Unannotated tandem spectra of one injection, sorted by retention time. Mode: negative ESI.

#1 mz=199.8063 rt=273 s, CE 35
MAJOR (over 15%): [162.8385 164.8356 199.8046]
MINOR (up to 15%): [59.0135 120.0220 114.9517 96.1110]

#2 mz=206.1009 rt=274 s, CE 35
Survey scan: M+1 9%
MAJOR (over 15%): [125.8727 92.0583 188.0905 96.0325 206.1007 160.8416]
MINOR (up to 15%): [148.0482 161.8497 165.0752 95.8974 187.2269 78.9370 62.9615]

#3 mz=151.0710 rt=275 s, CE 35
MAJOR (over 15%): [88.0667 106.0773 151.0705 86.0511]
MINOR (up to 15%): [133.0599]

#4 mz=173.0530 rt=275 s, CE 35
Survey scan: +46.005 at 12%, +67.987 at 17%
MAJOR (over 15%): [173.0522 111.0811 126.9047 59.0135 146.0697 128.8775 104.0615 104.9954 106.0770]
MINOR (up to 15%): [154.9472 73.0292 100.9324 60.0332 57.0343 107.8478]

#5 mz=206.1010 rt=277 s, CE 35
MAJOR (over 15%): [125.8727 160.8416]
MINOR (up to 15%): [92.0583 188.0905 161.8494 96.0324 126.8805 206.1006]

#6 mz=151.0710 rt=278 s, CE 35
MAJOR (over 15%): [88.0667 106.0773 86.0511 151.0705]

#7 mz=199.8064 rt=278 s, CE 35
MAJOR (over 15%): [164.8356 162.8387 199.8045]
MINOR (up to 15%): [64.9516 64.0792 146.1133 181.8002 76.9553 60.0640 80.0105]

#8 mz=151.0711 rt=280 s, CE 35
MAJOR (over 15%): [88.0667 106.0773 151.0705 86.0510]

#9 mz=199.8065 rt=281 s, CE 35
MAJOR (over 15%): [164.8354 162.8385 199.8042]
MINOR (up to 15%): [109.9025 59.0134 101.9038 85.8874 85.0434]

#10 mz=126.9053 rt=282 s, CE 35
MAJOR (over 15%): [126.9046]
MINOR (up to 15%): [80.9165 83.0500 67.9454]

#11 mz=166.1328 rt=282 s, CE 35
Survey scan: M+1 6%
MAJOR (over 15%): [124.1215 166.1318]
MINOR (up to 15%): [122.1423]

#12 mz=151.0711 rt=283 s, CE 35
MAJOR (over 15%): [88.0666 106.0771 151.0703 86.0510]
MINOR (up to 15%): [133.0597]

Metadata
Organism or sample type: Homo sapiens
Mass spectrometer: Thermo Orbitrap Fusion Lumos Tribrid
Preparation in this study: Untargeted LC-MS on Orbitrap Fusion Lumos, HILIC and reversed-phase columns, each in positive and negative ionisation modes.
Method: reversed-phase negative mode
Material: pre-infusion CD19 CAR-T cells
Clinical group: leukemia
Sample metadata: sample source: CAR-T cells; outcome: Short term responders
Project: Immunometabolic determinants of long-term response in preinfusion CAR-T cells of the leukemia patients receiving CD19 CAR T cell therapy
